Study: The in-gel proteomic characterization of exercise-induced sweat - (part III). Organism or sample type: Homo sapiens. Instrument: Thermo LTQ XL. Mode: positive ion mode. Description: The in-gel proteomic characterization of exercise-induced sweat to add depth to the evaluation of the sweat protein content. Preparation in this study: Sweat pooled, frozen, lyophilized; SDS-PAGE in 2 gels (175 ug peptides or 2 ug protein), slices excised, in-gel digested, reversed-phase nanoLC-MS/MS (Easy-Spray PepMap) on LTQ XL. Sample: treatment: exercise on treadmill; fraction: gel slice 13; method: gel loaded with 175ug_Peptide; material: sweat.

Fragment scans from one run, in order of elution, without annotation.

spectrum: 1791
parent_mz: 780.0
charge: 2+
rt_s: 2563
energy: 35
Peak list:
480.3 = 11
514.4 = 19
601.5 = 18
627.3 = 9
643.9 = 9
658.1 = 11
664.6 = 12
665.6 = 15
666.4 = 18
685.2 = 9
717.1 = 9
720.8 = 10
733.6 = 13
743.2 = 11
743.9 = 14
751.4 = 13
757.5 = 9
758.6 = 18
759.7 = 15
761.4 = 52
762.3 = 100
763.5 = 9
771.3 = 11
845.7 = 11
932.5 = 38
933.6 = 13
1045.5 = 26
1046.7 = 14
END

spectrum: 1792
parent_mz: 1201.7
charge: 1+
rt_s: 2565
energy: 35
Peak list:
758.6 = 13
826.8 = 13
940.7 = 36
942.4 = 15
951.5 = 21
1027.7 = 28
1044.9 = 15
1045.8 = 38
1123.4 = 18
1124.4 = 13
1132.2 = 13
1141.8 = 50
1143.9 = 16
1144.6 = 14
1152.6 = 13
1155.9 = 17
1157.7 = 48
1165.1 = 19
1166.8 = 29
1167.4 = 16
1168.2 = 40
1169.1 = 16
1171.6 = 32
1179.5 = 13
1181.0 = 13
1182.7 = 43
1183.8 = 100
1184.8 = 36
END

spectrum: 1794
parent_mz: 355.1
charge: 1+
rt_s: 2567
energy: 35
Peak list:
261.0 = 2
267.0 = 100
269.0 = 2
285.0 = 12
291.1 = 10
311.2 = 3
318.9 = 2
327.0 = 3
335.0 = 3
336.3 = 8
337.1 = 30
338.1 = 5
339.2 = 4
354.7 = 4
END

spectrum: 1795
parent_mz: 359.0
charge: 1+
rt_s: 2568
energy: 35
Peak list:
208.9 = 2
212.1 = 10
213.2 = 3
245.2 = 3
246.3 = 2
264.9 = 4
268.9 = 2
270.1 = 4
271.2 = 3
314.6 = 5
315.2 = 5
318.0 = 4
323.0 = 3
324.1 = 2
327.1 = 4
330.1 = 4
331.2 = 6
332.8 = 3
339.0 = 8
340.9 = 100
342.2 = 12
358.9 = 5
END

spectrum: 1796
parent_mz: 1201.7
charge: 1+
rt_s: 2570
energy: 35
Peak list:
357.2 = 9
525.4 = 9
827.8 = 10
828.5 = 9
836.9 = 18
845.5 = 16
940.7 = 17
1009.4 = 14
1027.6 = 26
1045.6 = 48
1073.6 = 9
1113.8 = 13
1123.7 = 19
1139.9 = 8
1141.7 = 49
1153.7 = 9
1154.8 = 10
1157.5 = 24
1165.8 = 10
1166.8 = 14
1167.8 = 9
1171.7 = 25
1176.1 = 9
1180.6 = 26
1181.4 = 16
1182.7 = 16
1183.8 = 100
1184.7 = 34
END

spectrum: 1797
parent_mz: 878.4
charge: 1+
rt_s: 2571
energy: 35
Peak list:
551.1 = 11
633.0 = 10
696.0 = 9
741.9 = 21
763.9 = 44
765.4 = 58
774.3 = 12
779.5 = 16
793.2 = 11
798.6 = 10
801.3 = 10
817.5 = 10
818.7 = 42
819.5 = 10
824.3 = 14
832.1 = 22
833.4 = 21
834.4 = 13
840.0 = 17
842.2 = 14
843.3 = 19
850.4 = 56
857.9 = 15
859.1 = 17
859.9 = 100
860.6 = 83
861.5 = 72
865.4 = 10
END

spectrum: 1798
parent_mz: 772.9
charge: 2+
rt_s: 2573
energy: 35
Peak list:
594.4 = 22
613.5 = 13
636.0 = 14
637.2 = 27
650.9 = 23
651.6 = 15
658.1 = 24
658.7 = 18
672.9 = 15
678.7 = 13
713.0 = 27
726.9 = 23
729.0 = 14
735.2 = 14
736.1 = 20
737.0 = 29
740.3 = 14
752.1 = 21
754.1 = 79
754.9 = 100
755.8 = 20
758.1 = 34
763.7 = 12
845.5 = 13
932.4 = 37
933.6 = 16
1045.6 = 45
1046.6 = 18
END

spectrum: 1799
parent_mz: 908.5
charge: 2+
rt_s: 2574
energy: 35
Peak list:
491.1 = 7
665.3 = 7
673.3 = 12
742.2 = 12
760.4 = 29
761.5 = 8
763.2 = 7
771.8 = 13
778.6 = 7
794.0 = 32
820.8 = 7
840.9 = 7
844.8 = 8
861.8 = 10
863.0 = 7
871.7 = 10
872.6 = 14
873.3 = 15
876.6 = 8
882.3 = 7
887.2 = 7
889.7 = 50
890.8 = 24
891.4 = 8
1037.6 = 100
1038.6 = 38
1151.3 = 8
1324.8 = 10
END

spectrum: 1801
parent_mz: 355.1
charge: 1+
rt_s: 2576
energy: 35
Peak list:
267.1 = 100
285.0 = 11
291.1 = 9
311.1 = 6
312.3 = 2
314.2 = 4
327.0 = 3
335.0 = 2
336.2 = 4
337.0 = 34
339.1 = 3
354.8 = 3
END

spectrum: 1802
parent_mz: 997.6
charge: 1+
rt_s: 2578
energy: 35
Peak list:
368.8 = 11
373.4 = 14
396.6 = 16
397.3 = 33
468.1 = 22
495.7 = 12
496.3 = 91
607.4 = 10
625.2 = 100
669.0 = 10
693.1 = 9
738.3 = 38
860.5 = 17
882.7 = 11
883.3 = 10
906.2 = 10
933.2 = 10
937.9 = 9
944.1 = 10
950.8 = 9
952.8 = 17
960.6 = 21
968.5 = 10
975.1 = 14
977.4 = 11
978.8 = 52
979.7 = 60
980.6 = 15
END

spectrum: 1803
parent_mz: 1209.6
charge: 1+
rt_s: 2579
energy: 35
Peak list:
693.5 = 4
727.3 = 4
745.6 = 4
841.6 = 4
902.9 = 3
952.5 = 4
1054.9 = 3
1078.5 = 6
1094.7 = 4
1095.8 = 4
1096.6 = 4
1109.0 = 5
1130.7 = 3
1146.6 = 4
1147.7 = 7
1148.5 = 6
1165.5 = 57
1169.6 = 6
1173.3 = 15
1174.2 = 10
1174.9 = 8
1175.7 = 9
1181.8 = 14
1185.5 = 5
1187.3 = 8
1190.8 = 8
1191.6 = 100
1192.6 = 43
END

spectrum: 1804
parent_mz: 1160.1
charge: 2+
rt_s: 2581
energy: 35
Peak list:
643.4 = 25
742.3 = 23
848.5 = 37
973.4 = 22
998.6 = 27
1072.4 = 41
1074.5 = 29
1087.6 = 23
1098.4 = 23
1111.9 = 23
1114.0 = 31
1117.0 = 23
1123.5 = 25
1124.2 = 41
1125.1 = 24
1140.0 = 59
1141.2 = 94
1142.0 = 100
1142.9 = 79
1145.3 = 34
1234.5 = 27
1321.7 = 34
1386.8 = 25
1468.7 = 37
1489.8 = 21
1509.1 = 29
1557.8 = 68
1671.3 = 24
END

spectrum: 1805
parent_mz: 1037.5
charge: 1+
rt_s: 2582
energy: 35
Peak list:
467.3 = 17
586.4 = 17
597.5 = 17
664.4 = 41
698.9 = 24
711.3 = 17
728.4 = 17
810.4 = 30
882.6 = 18
891.5 = 34
900.6 = 21
909.1 = 14
910.7 = 16
922.8 = 43
950.4 = 27
951.7 = 15
960.3 = 14
1001.0 = 29
1003.8 = 15
1008.5 = 21
1010.5 = 41
1014.7 = 16
1018.8 = 85
1019.7 = 65
1020.5 = 100
1021.4 = 18
1023.0 = 20
1025.4 = 25
END

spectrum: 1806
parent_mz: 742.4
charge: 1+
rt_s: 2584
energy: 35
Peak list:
607.0 = 7
614.0 = 10
619.6 = 9
627.8 = 37
647.9 = 22
648.9 = 18
656.5 = 7
660.3 = 11
669.4 = 9
680.1 = 7
682.3 = 11
683.0 = 28
696.2 = 17
697.1 = 10
698.1 = 17
699.1 = 19
704.1 = 18
705.4 = 8
706.0 = 20
706.9 = 12
710.1 = 9
714.2 = 12
720.0 = 8
722.1 = 20
723.5 = 45
724.2 = 100
725.2 = 26
728.1 = 9
END

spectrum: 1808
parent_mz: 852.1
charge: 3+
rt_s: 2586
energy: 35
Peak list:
349.1 = 8
633.5 = 20
735.5 = 15
736.2 = 12
737.7 = 5
779.2 = 57
780.2 = 7
785.4 = 45
805.9 = 10
816.0 = 10
823.6 = 9
828.6 = 27
833.5 = 19
834.6 = 26
835.4 = 5
840.5 = 7
910.3 = 45
981.3 = 10
990.0 = 30
990.9 = 23
1038.8 = 6
1047.0 = 69
1047.7 = 91
1104.0 = 100
1128.7 = 7
1177.5 = 42
1178.3 = 8
1239.9 = 5
END

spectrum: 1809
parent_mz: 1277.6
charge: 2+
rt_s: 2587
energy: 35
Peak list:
829.6 = 21
963.4 = 16
990.2 = 14
1031.7 = 18
1038.6 = 14
1047.2 = 19
1104.0 = 19
1128.6 = 100
1129.7 = 63
1139.2 = 12
1177.3 = 13
1184.4 = 12
1186.9 = 12
1196.0 = 13
1247.3 = 20
1248.0 = 24
1259.4 = 21
1398.5 = 13
1409.6 = 13
1410.7 = 18
1426.6 = 78
1427.6 = 34
1469.7 = 24
1556.8 = 59
1557.7 = 27
1655.7 = 17
1725.7 = 28
1838.9 = 18
END

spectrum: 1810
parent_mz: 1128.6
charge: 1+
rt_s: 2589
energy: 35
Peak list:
413.3 = 29
541.7 = 20
587.7 = 18
623.4 = 16
641.4 = 64
710.3 = 43
738.3 = 38
756.3 = 77
829.4 = 64
837.6 = 13
851.4 = 40
869.5 = 61
883.4 = 20
946.3 = 23
964.5 = 19
982.5 = 85
1016.7 = 16
1018.9 = 12
1045.3 = 14
1066.2 = 14
1073.9 = 13
1097.2 = 12
1107.6 = 15
1109.9 = 61
1110.7 = 100
1111.8 = 14
1113.3 = 23
1114.3 = 14
END

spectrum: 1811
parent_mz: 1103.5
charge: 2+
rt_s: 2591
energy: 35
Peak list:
716.6 = 24
828.8 = 32
829.6 = 32
860.7 = 20
951.1 = 20
989.1 = 20
990.0 = 25
1040.3 = 23
1047.5 = 34
1049.7 = 22
1060.7 = 20
1061.7 = 25
1078.6 = 100
1079.4 = 45
1085.4 = 63
1086.0 = 29
1086.7 = 31
1128.8 = 65
1140.0 = 20
1265.8 = 87
1266.9 = 18
1377.7 = 36
1469.6 = 20
1490.7 = 21
1556.7 = 19
1557.5 = 50
1620.9 = 19
1718.7 = 31
END

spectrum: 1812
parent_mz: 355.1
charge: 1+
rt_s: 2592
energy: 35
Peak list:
267.0 = 100
268.8 = 3
284.9 = 15
291.2 = 5
295.2 = 2
311.1 = 3
314.1 = 3
318.9 = 2
326.8 = 4
335.1 = 4
336.3 = 6
337.0 = 32
339.1 = 5
354.9 = 2
END

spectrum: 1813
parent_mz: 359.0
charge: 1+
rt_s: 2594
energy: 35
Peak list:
212.1 = 4
227.0 = 4
244.9 = 5
264.9 = 2
269.0 = 4
271.1 = 2
284.5 = 2
285.2 = 3
299.1 = 5
301.1 = 2
303.2 = 2
313.2 = 3
314.2 = 4
315.0 = 8
316.2 = 2
317.2 = 2
318.0 = 6
318.9 = 2
323.0 = 10
327.0 = 5
330.0 = 3
330.9 = 6
339.1 = 5
340.9 = 100
342.1 = 9
358.7 = 9
END

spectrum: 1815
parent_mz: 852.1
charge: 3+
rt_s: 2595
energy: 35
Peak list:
633.5 = 18
715.9 = 14
735.6 = 15
736.5 = 11
737.8 = 25
739.1 = 14
778.9 = 33
779.7 = 19
785.4 = 62
792.9 = 12
806.1 = 13
815.8 = 21
828.9 = 26
831.9 = 14
833.4 = 17
834.3 = 44
835.1 = 28
839.1 = 10
910.0 = 14
910.7 = 13
989.9 = 20
990.9 = 25
1047.0 = 55
1047.8 = 100
1104.0 = 91
1104.8 = 24
1177.3 = 26
1178.0 = 30
END

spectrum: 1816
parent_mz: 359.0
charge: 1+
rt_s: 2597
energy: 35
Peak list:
212.2 = 8
227.1 = 2
245.0 = 7
246.1 = 3
269.2 = 4
270.1 = 6
271.2 = 5
287.0 = 3
299.3 = 3
301.0 = 4
304.7 = 2
313.0 = 8
314.2 = 8
315.0 = 12
316.0 = 3
317.2 = 5
318.0 = 6
322.8 = 7
324.2 = 4
327.1 = 4
329.0 = 3
331.2 = 6
338.9 = 8
340.3 = 27
341.0 = 100
342.2 = 9
357.0 = 4
358.9 = 8
END

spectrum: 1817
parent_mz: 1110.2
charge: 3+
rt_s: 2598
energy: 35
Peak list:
628.4 = 10
644.5 = 14
645.4 = 35
824.6 = 12
829.9 = 11
830.8 = 18
938.8 = 25
995.8 = 21
1039.6 = 11
1046.6 = 13
1047.4 = 10
1070.4 = 12
1073.5 = 13
1074.6 = 12
1079.3 = 11
1081.7 = 12
1083.3 = 16
1087.1 = 20
1091.5 = 46
1092.4 = 100
1093.2 = 23
1098.1 = 10
1144.7 = 24
1335.4 = 15
1423.0 = 20
1431.3 = 24
1432.2 = 16
1491.6 = 15
END

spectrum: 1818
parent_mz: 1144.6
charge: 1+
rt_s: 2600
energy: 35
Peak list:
379.2 = 12
640.5 = 16
753.7 = 20
769.6 = 14
883.4 = 22
908.3 = 16
952.0 = 13
1012.4 = 15
1018.0 = 11
1022.5 = 12
1029.9 = 16
1035.6 = 11
1038.6 = 22
1069.1 = 19
1072.4 = 16
1080.9 = 14
1100.7 = 31
1107.7 = 25
1108.6 = 25
1109.6 = 17
1111.6 = 17
1114.6 = 18
1116.0 = 20
1124.9 = 26
1125.9 = 78
1126.8 = 100
1127.8 = 83
1129.6 = 13
END

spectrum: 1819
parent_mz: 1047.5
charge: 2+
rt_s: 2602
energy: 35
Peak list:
438.1 = 11
828.6 = 14
894.0 = 12
895.3 = 11
910.6 = 16
915.5 = 11
919.9 = 12
932.5 = 20
933.4 = 12
948.6 = 11
965.3 = 39
966.6 = 19
1002.6 = 22
1007.1 = 12
1008.4 = 17
1010.9 = 30
1016.6 = 20
1028.7 = 100
1029.5 = 55
1030.5 = 16
1128.8 = 51
1129.8 = 17
1137.0 = 11
1247.5 = 11
1265.7 = 28
1557.0 = 14
1557.9 = 19
1720.8 = 19
END

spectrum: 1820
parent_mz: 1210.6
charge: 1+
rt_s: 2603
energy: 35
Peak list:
745.5 = 5
823.6 = 6
920.4 = 4
937.5 = 4
938.6 = 5
995.9 = 5
1073.8 = 7
1079.4 = 5
1080.3 = 4
1096.6 = 4
1110.1 = 4
1122.5 = 4
1130.8 = 4
1148.5 = 9
1164.0 = 5
1165.2 = 11
1165.9 = 35
1166.7 = 29
1173.6 = 7
1174.6 = 20
1175.7 = 7
1181.6 = 13
1182.7 = 16
1188.5 = 9
1190.0 = 11
1191.7 = 81
1192.7 = 100
1193.8 = 26
END

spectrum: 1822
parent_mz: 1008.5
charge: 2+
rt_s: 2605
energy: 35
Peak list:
658.4 = 13
714.6 = 18
758.4 = 29
780.3 = 16
828.6 = 14
836.8 = 100
837.7 = 17
845.5 = 22
894.4 = 12
932.5 = 64
933.6 = 20
942.8 = 21
950.7 = 17
951.5 = 98
954.0 = 14
970.1 = 14
971.5 = 49
972.7 = 30
990.6 = 37
991.5 = 38
1045.6 = 54
1046.6 = 24
1084.5 = 23
1085.7 = 14
1201.8 = 52
1203.0 = 15
1314.9 = 19
1427.9 = 14
END

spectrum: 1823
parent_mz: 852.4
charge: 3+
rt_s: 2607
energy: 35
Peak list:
633.8 = 27
715.8 = 13
735.8 = 30
737.9 = 37
738.9 = 18
757.9 = 12
779.1 = 24
780.2 = 15
785.3 = 32
788.9 = 13
792.9 = 22
816.0 = 22
824.6 = 12
829.6 = 12
831.6 = 15
832.3 = 13
833.3 = 21
834.4 = 97
835.2 = 37
910.5 = 20
990.2 = 41
991.1 = 22
1047.4 = 100
1048.2 = 34
1103.5 = 31
1104.3 = 72
1177.0 = 17
1178.0 = 32
END

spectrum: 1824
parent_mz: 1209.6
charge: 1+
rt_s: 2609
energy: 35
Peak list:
714.5 = 6
726.0 = 6
972.3 = 5
1054.4 = 5
1062.8 = 5
1092.2 = 5
1095.0 = 12
1096.8 = 7
1108.7 = 5
1120.6 = 6
1122.1 = 5
1137.9 = 10
1143.3 = 6
1148.0 = 11
1155.6 = 6
1160.0 = 5
1161.6 = 5
1163.7 = 10
1165.7 = 42
1168.5 = 6
1172.1 = 11
1173.4 = 24
1174.4 = 12
1180.3 = 7
1181.8 = 13
1190.9 = 24
1191.7 = 100
1192.7 = 39
END

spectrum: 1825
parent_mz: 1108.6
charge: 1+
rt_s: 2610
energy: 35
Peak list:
627.3 = 18
644.4 = 34
763.3 = 19
835.8 = 19
882.4 = 27
901.6 = 10
914.7 = 10
916.4 = 14
932.4 = 18
937.7 = 11
943.9 = 17
989.5 = 14
992.7 = 12
993.9 = 30
994.8 = 11
1013.7 = 17
1014.6 = 10
1019.7 = 10
1033.1 = 23
1045.8 = 16
1046.8 = 16
1078.5 = 12
1086.3 = 14
1087.8 = 10
1089.9 = 54
1090.9 = 100
1091.6 = 53
1096.1 = 13
END

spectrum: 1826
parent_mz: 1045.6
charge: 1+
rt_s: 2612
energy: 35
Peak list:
634.6 = 7
740.5 = 8
741.6 = 7
752.4 = 8
758.5 = 13
827.2 = 9
901.8 = 10
914.6 = 7
930.7 = 9
931.3 = 7
959.3 = 6
964.3 = 9
981.0 = 8
983.5 = 8
984.6 = 8
992.1 = 7
998.9 = 11
1000.9 = 17
1001.6 = 20
1009.8 = 12
1011.6 = 6
1015.6 = 32
1017.3 = 7
1018.4 = 14
1025.7 = 8
1026.9 = 30
1027.7 = 100
1028.7 = 34
END

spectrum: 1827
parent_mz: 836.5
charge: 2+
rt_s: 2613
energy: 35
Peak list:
700.1 = 16
700.9 = 6
709.0 = 6
722.0 = 28
723.0 = 7
743.0 = 6
758.5 = 14
759.7 = 9
762.5 = 7
764.9 = 7
765.8 = 16
776.7 = 18
789.8 = 19
791.9 = 6
797.9 = 14
799.8 = 21
810.0 = 9
814.1 = 7
816.3 = 9
817.9 = 100
819.3 = 20
822.2 = 8
896.7 = 6
932.6 = 18
933.8 = 8
1045.8 = 20
1046.7 = 7
1201.7 = 12
END

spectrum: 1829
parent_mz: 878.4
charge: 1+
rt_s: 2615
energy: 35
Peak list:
551.3 = 18
650.2 = 11
651.3 = 8
664.4 = 12
666.3 = 14
724.1 = 13
741.8 = 12
746.3 = 9
749.8 = 15
761.4 = 16
763.9 = 38
765.4 = 66
771.8 = 10
779.4 = 17
818.6 = 16
825.8 = 11
831.9 = 24
832.7 = 10
833.6 = 21
836.5 = 10
841.8 = 22
843.4 = 19
850.5 = 90
858.0 = 11
859.2 = 18
859.8 = 77
860.6 = 100
861.5 = 94
END

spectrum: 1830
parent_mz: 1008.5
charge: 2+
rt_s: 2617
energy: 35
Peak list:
601.5 = 14
758.3 = 25
827.8 = 13
836.6 = 86
837.3 = 43
845.5 = 25
894.1 = 24
932.5 = 59
933.6 = 16
942.5 = 22
951.1 = 100
951.8 = 58
961.9 = 13
971.5 = 60
972.3 = 17
987.0 = 15
987.7 = 17
989.7 = 47
990.7 = 57
991.8 = 14
992.8 = 18
1045.6 = 57
1046.7 = 18
1084.8 = 32
1085.8 = 13
1171.6 = 13
1201.8 = 53
1314.9 = 16
END

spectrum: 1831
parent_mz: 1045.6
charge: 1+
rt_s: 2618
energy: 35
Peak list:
521.4 = 7
676.5 = 7
740.7 = 5
741.5 = 12
758.5 = 11
812.8 = 6
930.7 = 14
945.7 = 6
955.1 = 7
964.7 = 7
983.0 = 8
985.9 = 5
993.0 = 6
997.4 = 6
999.5 = 11
1001.3 = 18
1002.3 = 6
1006.9 = 8
1009.0 = 12
1010.8 = 9
1015.5 = 12
1016.2 = 7
1017.6 = 7
1024.7 = 7
1026.9 = 38
1027.6 = 100
1028.6 = 22
1031.3 = 7
END

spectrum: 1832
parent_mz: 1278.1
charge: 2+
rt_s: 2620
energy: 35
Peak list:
813.5 = 40
829.7 = 39
935.4 = 43
965.4 = 59
1082.4 = 56
1128.8 = 82
1130.1 = 67
1148.3 = 51
1204.7 = 65
1212.7 = 40
1231.0 = 54
1233.5 = 69
1248.7 = 65
1251.4 = 100
1258.9 = 51
1259.7 = 85
1260.4 = 63
1409.8 = 38
1426.5 = 99
1427.6 = 36
1469.8 = 46
1470.8 = 56
1510.9 = 52
1530.5 = 42
1557.0 = 48
1557.9 = 54
1628.9 = 40
1972.6 = 46
END

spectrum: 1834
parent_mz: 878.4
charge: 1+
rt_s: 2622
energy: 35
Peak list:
551.4 = 6
647.3 = 6
664.2 = 11
692.4 = 8
745.5 = 7
747.1 = 9
761.6 = 15
763.6 = 23
764.3 = 10
765.4 = 46
779.3 = 10
784.9 = 7
789.6 = 7
813.9 = 6
818.8 = 7
832.3 = 13
833.5 = 12
834.3 = 7
835.2 = 6
841.8 = 8
842.5 = 7
843.4 = 12
849.8 = 11
850.6 = 46
858.1 = 9
859.5 = 32
860.4 = 100
861.4 = 79
END

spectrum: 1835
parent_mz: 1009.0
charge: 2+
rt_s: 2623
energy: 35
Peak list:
758.6 = 34
780.6 = 14
836.5 = 49
837.1 = 100
845.5 = 25
894.8 = 19
932.6 = 71
933.6 = 27
943.1 = 43
951.3 = 78
952.1 = 46
971.6 = 73
972.8 = 34
982.1 = 16
986.7 = 25
989.9 = 21
991.1 = 86
992.0 = 23
1045.7 = 96
1046.7 = 31
1084.6 = 39
1085.6 = 23
1153.9 = 14
1173.0 = 14
1201.7 = 65
1202.7 = 33
1315.1 = 28
1427.9 = 14
END

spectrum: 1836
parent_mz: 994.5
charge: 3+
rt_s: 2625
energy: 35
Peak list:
530.0 = 7
628.9 = 7
736.5 = 7
821.3 = 9
862.9 = 9
863.8 = 9
879.4 = 13
880.2 = 8
910.3 = 8
919.5 = 11
947.5 = 11
948.7 = 7
949.9 = 9
950.6 = 14
958.1 = 10
958.7 = 14
959.4 = 9
963.7 = 10
966.2 = 12
966.8 = 11
972.8 = 16
975.6 = 56
976.5 = 100
977.4 = 48
1204.3 = 10
1247.2 = 30
1282.1 = 8
1290.9 = 63
END

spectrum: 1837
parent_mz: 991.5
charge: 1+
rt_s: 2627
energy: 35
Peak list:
761.8 = 12
779.8 = 15
821.2 = 20
829.9 = 13
832.8 = 15
851.3 = 12
858.4 = 19
860.5 = 25
876.9 = 28
878.3 = 71
889.5 = 12
906.0 = 12
917.0 = 16
927.5 = 19
937.4 = 13
942.2 = 12
944.9 = 12
946.6 = 24
947.4 = 12
955.0 = 32
963.5 = 49
969.4 = 22
970.8 = 13
971.4 = 24
972.9 = 71
973.6 = 100
974.6 = 82
981.8 = 18
END

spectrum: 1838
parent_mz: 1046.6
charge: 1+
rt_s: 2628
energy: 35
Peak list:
724.5 = 12
741.1 = 8
758.4 = 15
802.1 = 13
828.6 = 9
845.4 = 7
900.1 = 9
910.0 = 11
932.0 = 15
932.7 = 15
963.3 = 7
965.5 = 17
981.6 = 9
983.5 = 15
986.9 = 12
991.5 = 8
1001.5 = 30
1002.4 = 8
1007.8 = 8
1010.7 = 9
1011.9 = 10
1015.7 = 35
1016.7 = 11
1024.0 = 10
1026.6 = 18
1027.9 = 100
1028.7 = 62
1029.7 = 9
END

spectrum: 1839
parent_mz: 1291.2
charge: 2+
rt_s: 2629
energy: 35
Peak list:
994.0 = 16
1075.3 = 11
1091.0 = 19
1112.5 = 19
1120.7 = 10
1125.8 = 15
1143.7 = 13
1147.3 = 16
1153.8 = 12
1181.7 = 17
1211.5 = 19
1216.8 = 20
1226.0 = 13
1229.7 = 22
1235.0 = 12
1247.3 = 25
1251.1 = 16
1252.0 = 12
1258.4 = 13
1263.0 = 16
1264.3 = 26
1268.6 = 12
1270.6 = 12
1272.6 = 100
1273.4 = 54
1274.6 = 34
1493.8 = 12
1666.5 = 16
END

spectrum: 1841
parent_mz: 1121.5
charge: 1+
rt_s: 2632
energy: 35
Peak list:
425.3 = 16
448.1 = 4
679.4 = 10
697.5 = 3
700.5 = 4
717.5 = 4
832.4 = 3
842.4 = 4
892.6 = 3
942.8 = 3
960.5 = 3
977.5 = 6
989.9 = 4
1007.1 = 7
1007.7 = 5
1043.8 = 4
1056.4 = 8
1057.5 = 4
1073.6 = 6
1076.5 = 5
1085.5 = 13
1086.1 = 9
1086.7 = 9
1091.6 = 5
1092.5 = 6
1102.6 = 21
1103.6 = 100
1104.6 = 43
END

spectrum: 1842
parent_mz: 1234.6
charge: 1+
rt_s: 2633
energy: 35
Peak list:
474.2 = 5
584.0 = 5
646.4 = 8
675.0 = 5
679.5 = 6
694.3 = 5
792.4 = 5
801.6 = 4
955.1 = 5
1013.6 = 5
1064.7 = 8
1086.7 = 8
1118.0 = 5
1121.9 = 6
1144.6 = 7
1145.4 = 8
1148.1 = 4
1175.0 = 5
1181.5 = 5
1186.6 = 12
1196.6 = 6
1199.6 = 9
1204.1 = 6
1204.9 = 5
1213.6 = 5
1215.0 = 5
1216.5 = 100
1217.6 = 12
END

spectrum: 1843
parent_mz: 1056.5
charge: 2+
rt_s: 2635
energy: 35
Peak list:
594.5 = 17
830.1 = 23
918.3 = 33
920.1 = 17
933.6 = 27
941.8 = 22
942.7 = 19
958.5 = 22
966.1 = 27
984.2 = 81
988.1 = 29
989.7 = 17
992.0 = 18
993.9 = 20
1009.8 = 19
1012.3 = 18
1013.7 = 17
1019.8 = 30
1028.7 = 21
1036.2 = 40
1037.4 = 67
1038.3 = 75
1039.4 = 45
1128.7 = 100
1167.2 = 17
1231.1 = 20
1265.8 = 66
1557.2 = 23
END

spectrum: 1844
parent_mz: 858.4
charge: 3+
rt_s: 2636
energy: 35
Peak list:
633.6 = 12
722.1 = 20
722.9 = 9
735.6 = 12
743.8 = 17
764.6 = 12
773.3 = 8
778.7 = 9
779.5 = 12
791.4 = 12
792.1 = 10
795.8 = 10
811.8 = 15
819.5 = 8
821.5 = 11
822.3 = 21
828.4 = 17
837.2 = 8
838.2 = 26
840.0 = 100
841.1 = 48
842.1 = 9
1000.2 = 12
1056.7 = 58
1113.0 = 20
1113.6 = 21
1178.4 = 9
1186.9 = 35
END

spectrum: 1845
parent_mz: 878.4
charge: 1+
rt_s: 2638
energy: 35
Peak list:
551.2 = 7
647.1 = 7
650.3 = 8
664.4 = 6
692.4 = 21
741.5 = 11
761.5 = 18
762.7 = 7
763.6 = 13
764.2 = 15
765.4 = 46
779.2 = 15
784.7 = 8
814.9 = 8
816.7 = 7
818.7 = 8
824.0 = 7
831.7 = 12
833.6 = 24
839.9 = 7
842.3 = 20
843.5 = 18
849.7 = 8
850.6 = 55
859.1 = 10
859.8 = 54
860.5 = 100
861.6 = 58
END

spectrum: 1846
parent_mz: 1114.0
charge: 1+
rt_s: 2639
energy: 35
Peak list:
765.1 = 13
887.0 = 16
918.5 = 20
932.3 = 16
938.3 = 25
974.4 = 14
978.1 = 13
991.3 = 16
992.9 = 25
999.2 = 14
1049.9 = 16
1052.4 = 15
1060.5 = 18
1067.5 = 15
1069.4 = 39
1070.5 = 20
1073.0 = 13
1074.5 = 16
1077.2 = 35
1081.9 = 13
1086.7 = 15
1089.0 = 13
1091.8 = 26
1092.8 = 16
1095.3 = 100
1096.3 = 22
1097.5 = 15
1098.8 = 42
END

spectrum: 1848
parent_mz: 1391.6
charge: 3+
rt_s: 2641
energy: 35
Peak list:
402.5 = 8
813.4 = 8
956.7 = 9
1067.1 = 9
1103.7 = 10
1104.4 = 10
1230.0 = 9
1249.4 = 11
1256.3 = 54
1327.6 = 13
1330.2 = 21
1346.6 = 11
1347.7 = 12
1352.3 = 28
1356.1 = 10
1365.3 = 18
1374.0 = 25
1495.3 = 8
1604.3 = 24
1618.7 = 13
1677.4 = 18
1685.8 = 15
1758.4 = 100
1822.9 = 11
1868.0 = 10
1903.8 = 29
1904.4 = 16
1918.8 = 11
END

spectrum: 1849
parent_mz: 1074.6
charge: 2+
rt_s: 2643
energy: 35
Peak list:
831.9 = 29
845.7 = 29
890.6 = 34
927.5 = 33
928.8 = 20
954.6 = 33
959.5 = 39
960.4 = 36
989.2 = 24
999.2 = 24
1024.9 = 27
1027.7 = 56
1028.8 = 33
1032.7 = 23
1035.9 = 46
1037.5 = 34
1041.6 = 95
1043.5 = 30
1045.9 = 38
1047.0 = 35
1055.8 = 100
1056.8 = 49
1057.5 = 29
1059.1 = 34
1060.2 = 25
1103.1 = 25
1194.7 = 26
1420.7 = 75
END

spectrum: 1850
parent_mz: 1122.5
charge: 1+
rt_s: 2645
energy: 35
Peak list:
403.3 = 6
425.4 = 11
804.1 = 6
824.8 = 6
827.7 = 13
830.6 = 9
845.9 = 6
1007.9 = 13
1008.7 = 18
1009.8 = 8
1014.3 = 8
1049.0 = 13
1056.4 = 14
1061.1 = 6
1072.1 = 6
1074.9 = 10
1075.6 = 7
1077.9 = 15
1078.8 = 6
1086.2 = 20
1087.8 = 16
1091.3 = 6
1093.7 = 8
1094.7 = 19
1102.8 = 14
1103.7 = 78
1104.6 = 100
1105.6 = 12
END
